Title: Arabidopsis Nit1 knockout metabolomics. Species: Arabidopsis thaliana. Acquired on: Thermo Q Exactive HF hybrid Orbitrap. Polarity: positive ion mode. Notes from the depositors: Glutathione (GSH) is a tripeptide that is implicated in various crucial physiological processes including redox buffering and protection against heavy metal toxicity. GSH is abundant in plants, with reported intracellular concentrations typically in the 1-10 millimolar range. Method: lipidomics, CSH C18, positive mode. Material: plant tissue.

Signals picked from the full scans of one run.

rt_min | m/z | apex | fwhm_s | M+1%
1.10 | 271.227 | 5.2e5 | 5 | 18
1.10 | 364.270 | 4.5e5 | 3 | -
1.11 | 335.126 | 2.3e6 | 2 | 20
1.11 | 279.232 | 6.5e5 | 5 | 19
1.11 | 351.100 | 4.5e5 | 3 | 24
1.12 | 358.202 | 4.4e6 | 3 | 21
1.13 | 318.301 | 1.1e6 | 4 | 17
1.14 | 520.340 | 3.6e6 | 3 | 28
1.14 | 792.490 | 1.9e6 | 4 | 47
1.14 | 613.411 | 6.9e5 | 3 | 43
1.14 | 537.304 | 5.6e5 | 3 | 26
1.15 | 130.159 | 3.3e6 | 2 | -
1.15 | 797.446 | 3.0e6 | 3 | 51
1.15 | 340.285 | 2.9e6 | 3 | 23
1.15 | 268.194 | 1.5e6 | 3 | -
1.15 | 237.185 | 6.2e5 | 3 | 16
1.15 | 184.100 | 5.8e5 | 3 | 15
1.15 | 259.206 | 4.5e5 | 3 | 22
1.16 | 295.227 | 4.3e6 | 3 | 20
1.16 | 317.209 | 1.8e6 | 3 | 20
1.16 | 312.254 | 1.1e6 | 3 | 19
1.16 | 466.293 | 6.2e5 | 3 | 36
1.17 | 347.220 | 5.0e5 | 3 | 22
1.17 | 478.293 | 4.3e5 | 3 | 37
1.20 | 130.159 | 3.4e6 | 2 | -
1.20 | 444.309 | 9.7e5 | 3 | 23
1.20 | 397.293 | 8.3e5 | 6 | 23
1.20 | 486.356 | 7.8e5 | 2 | 16
1.20 | 421.233 | 5.6e5 | 3 | 25
1.20 | 357.301 | 4.8e5 | 5 | 24
1.21 | 409.274 | 1.7e6 | 4 | 30
1.21 | 317.115 | 7.8e5 | 3 | 20
1.21 | 579.294 | 4.4e5 | 3 | -
1.22 | 366.264 | 5.9e5 | 3 | 21
1.23 | 674.441 | 1.1e6 | 3 | 40
1.23 | 131.129 | 6.7e5 | 20 | -
1.23 | 247.227 | 5.7e5 | 2 | -
1.25 | 141.001 | 3.1e6 | 39 | -
1.25 | 163.133 | 1.4e6 | 24 | -
1.26 | 418.353 | 2.6e6 | 4 | 22
1.26 | 488.275 | 2.0e6 | 3 | 24
1.26 | 355.285 | 1.9e6 | 4 | 23
1.26 | 373.295 | 1.5e6 | 4 | 24
1.26 | 510.257 | 8.6e5 | 4 | 29
1.26 | 411.251 | 5.3e5 | 3 | 19
1.26 | 815.456 | 4.4e5 | 4 | 49
1.27 | 390.322 | 2.0e6 | 4 | 22
1.31 | 599.410 | 1.9e6 | 9 | 49
1.31 | 372.348 | 5.1e5 | 4 | 23
1.32 | 502.317 | 8.7e5 | 3 | 31
1.32 | 530.348 | 5.1e5 | 3 | 42
1.32 | 485.290 | 5.0e5 | 3 | 27
1.33 | 339.209 | 4.3e5 | 3 | -
1.34 | 1045.328 | 3.1e6 | 4 | 64
1.34 | 1045.077 | 2.4e6 | 4 | 129
1.34 | 1044.827 | 1.1e6 | 5 | -
1.34 | 260.238 | 8.4e5 | 3 | 21
1.37 | 1048.832 | 5.1e5 | 6 | 98
1.38 | 471.380 | 4.4e5 | 4 | 28
1.38 | 518.322 | 5.7e5 | 3 | 27
1.38 | 797.446 | 4.7e5 | 3 | 59
1.39 | 149.024 | 4.5e6 | 13 | -
1.39 | 409.274 | 1.2e6 | 4 | 28
1.40 | 163.133 | 1.4e6 | 11 | -
1.41 | 141.001 | 2.9e6 | 11 | 6
1.41 | 522.356 | 4.8e5 | 3 | 34
1.41 | 395.277 | 3.3e6 | 3 | 23
1.41 | 390.322 | 1.2e6 | 3 | 21
1.41 | 418.353 | 9.5e5 | 3 | 26
1.41 | 454.293 | 6.9e5 | 3 | 31
1.41 | 355.285 | 5.3e5 | 4 | 30
1.41 | 373.295 | 5.1e5 | 3 | 25
1.41 | 784.477 | 4.6e5 | 3 | 45
1.44 | 291.232 | 7.9e5 | 3 | 24
1.47 | 332.332 | 8.0e5 | 3 | 30
1.47 | 615.246 | 7.0e5 | 3 | 50
1.49 | 367.264 | 2.1e6 | 3 | 25
1.49 | 278.248 | 6.0e5 | 3 | 19
1.49 | 349.253 | 4.8e5 | 3 | -
1.51 | 300.290 | 4.7e5 | 3 | 21
1.52 | 228.232 | 1.5e6 | 2 | 14
1.52 | 375.322 | 4.3e5 | 3 | 26
1.53 | 825.477 | 9.9e5 | 3 | 51
1.53 | 820.522 | 8.5e5 | 3 | 51
1.53 | 522.356 | 6.4e5 | 3 | 24
1.53 | 619.435 | 4.6e5 | 4 | 45
1.53 | 305.248 | 8.9e5 | 7 | -
1.54 | 801.477 | 6.9e5 | 4 | 50
1.55 | 293.248 | 1.1e6 | 3 | 20
1.57 | 634.453 | 5.3e5 | 4 | 36
1.57 | 510.356 | 3.3e6 | 3 | 26
1.57 | 676.456 | 2.5e6 | 3 | 37
1.57 | 590.427 | 6.4e5 | 3 | 32
1.58 | 546.401 | 7.8e5 | 3 | 30
1.59 | 583.415 | 2.1e6 | 4 | 45
1.59 | 370.296 | 1.0e6 | 3 | 24
1.59 | 502.374 | 7.0e5 | 4 | 34
1.59 | 326.269 | 4.5e5 | 3 | 28
1.60 | 375.251 | 1.4e6 | 3 | 21
1.60 | 414.322 | 8.0e5 | 3 | 24
1.60 | 458.348 | 7.8e5 | 3 | 33
1.60 | 799.461 | 6.2e5 | 4 | 55
1.60 | 784.477 | 5.9e5 | 3 | 48
1.61 | 242.284 | 1.2e6 | 3 | 17
1.61 | 299.258 | 6.7e5 | 5 | 20
1.61 | 163.133 | 1.4e6 | 16 | -
1.62 | 284.331 | 4.2e5 | 3 | 18
1.63 | 172.133 | 4.7e5 | 3 | -
1.64 | 702.472 | 1.7e6 | 5 | 40
1.64 | 375.322 | 8.7e5 | 2 | 20
1.64 | 671.273 | 6.6e5 | 3 | 53
1.64 | 797.446 | 6.1e5 | 4 | 45
1.65 | 422.312 | 9.2e5 | 7 | 24
1.67 | 256.300 | 5.3e5 | 4 | 21
1.67 | 314.269 | 4.9e5 | 3 | 18
1.67 | 393.279 | 2.6e6 | 3 | 31
1.67 | 532.400 | 1.8e6 | 3 | 36
1.67 | 427.267 | 1.4e6 | 7 | 24
1.67 | 497.363 | 9.9e5 | 3 | 39
1.67 | 560.432 | 9.8e5 | 3 | 41
1.68 | 370.296 | 2.7e6 | 3 | 24
1.68 | 353.269 | 1.5e6 | 3 | 24
1.68 | 391.225 | 7.6e5 | 3 | 22
1.68 | 398.327 | 4.7e5 | 3 | 25
1.70 | 692.451 | 4.3e5 | 3 | 43
1.71 | 660.425 | 1.5e6 | 3 | 43
1.71 | 127.586 | 6.3e5 | 3 | -
1.71 | 590.297 | 5.9e5 | 3 | 29
1.71 | 600.326 | 5.0e5 | 3 | 24
1.74 | 149.024 | 4.2e6 | 7 | -
1.74 | 485.291 | 4.4e5 | 3 | 30
1.74 | 530.349 | 4.5e5 | 3 | 42
1.75 | 174.128 | 4.0e6 | 3 | 12
1.75 | 324.290 | 5.2e5 | 3 | 20
1.75 | 325.235 | 5.0e5 | 3 | 25
1.79 | 786.493 | 6.8e5 | 3 | 42
1.80 | 149.024 | 4.5e6 | 2 | -
1.80 | 141.001 | 3.3e6 | 23 | 7
1.80 | 163.133 | 1.4e6 | 12 | -
1.80 | 220.935 | 4.3e5 | 26 | -
1.81 | 422.312 | 5.5e5 | 3 | 21
1.84 | 401.284 | 4.9e5 | 3 | 28
1.86 | 812.508 | 8.5e5 | 4 | 46
1.89 | 523.246 | 1.7e6 | 3 | 31
1.89 | 529.328 | 1.1e6 | 3 | -
1.89 | 337.201 | 8.5e5 | 3 | 23
1.89 | 572.396 | 7.2e5 | 3 | -
1.89 | 573.394 | 4.6e5 | 2 | 31
1.90 | 435.290 | 5.2e5 | 4 | 33
1.90 | 666.435 | 4.4e5 | 3 | 42
1.91 | 141.001 | 3.0e6 | 6 | -
1.91 | 280.264 | 7.0e5 | 3 | 19
1.92 | 797.446 | 7.2e5 | 4 | 41
1.95 | 770.461 | 7.2e5 | 3 | 49
1.96 | 579.367 | 1.8e6 | 2 | 33
1.96 | 574.411 | 1.4e6 | 3 | 41
1.96 | 325.274 | 1.1e6 | 4 | 22
1.96 | 602.444 | 7.8e5 | 3 | 39
1.97 | 798.493 | 4.3e6 | 3 | 46
1.99 | 285.222 | 5.9e5 | 6 | 27
2.01 | 786.493 | 7.9e5 | 3 | 44
2.03 | 439.358 | 6.8e5 | 3 | 29
2.04 | 377.267 | 9.9e5 | 3 | 22
2.04 | 617.421 | 7.4e5 | 16 | -
2.05 | 259.206 | 1.9e6 | 3 | 21
2.05 | 797.446 | 7.1e5 | 4 | 49
2.05 | 756.445 | 4.3e5 | 2 | 48
2.07 | 704.487 | 2.5e6 | 5 | 39
2.08 | 507.272 | 8.4e5 | 3 | 29
2.08 | 530.348 | 7.7e5 | 3 | 34
2.08 | 485.290 | 5.6e5 | 4 | 35
2.08 | 502.317 | 5.3e5 | 3 | 26
2.11 | 524.372 | 1.7e6 | 3 | 25
2.11 | 537.356 | 1.1e6 | 2 | 38
2.11 | 479.353 | 9.6e5 | 2 | 38
2.11 | 255.232 | 6.7e5 | 3 | -
2.11 | 397.308 | 5.7e5 | 3 | 25
2.11 | 646.485 | 4.5e5 | 3 | 50
2.12 | 339.305 | 5.8e5 | 3 | 29
2.12 | 357.316 | 5.5e5 | 3 | 28
2.14 | 309.327 | 5.4e5 | 3 | 19
2.15 | 393.241 | 4.3e5 | 3 | -
2.16 | 372.311 | 2.5e6 | 3 | 25
2.16 | 355.285 | 1.0e6 | 3 | 24
2.17 | 662.440 | 3.4e6 | 3 | 40
2.17 | 684.422 | 9.8e5 | 3 | 36
2.17 | 706.404 | 5.2e5 | 3 | 38
2.18 | 565.405 | 2.8e6 | 4 | 41
2.18 | 181.122 | 1.2e6 | 4 | 12
2.19 | 141.001 | 3.3e6 | 18 | -
2.20 | 600.418 | 3.8e6 | 7 | -
2.21 | 507.273 | 8.3e5 | 3 | 37
2.21 | 801.477 | 6.4e5 | 3 | -
2.21 | 865.449 | 4.5e5 | 3 | 47
2.21 | 485.290 | 7.1e5 | 2 | 37
2.21 | 317.179 | 6.0e5 | 3 | 19
2.21 | 442.278 | 4.8e5 | 2 | -
2.21 | 385.167 | 4.6e5 | 4 | 22
2.23 | 720.482 | 5.8e5 | 4 | 48
2.25 | 141.001 | 3.8e6 | 72 | 7
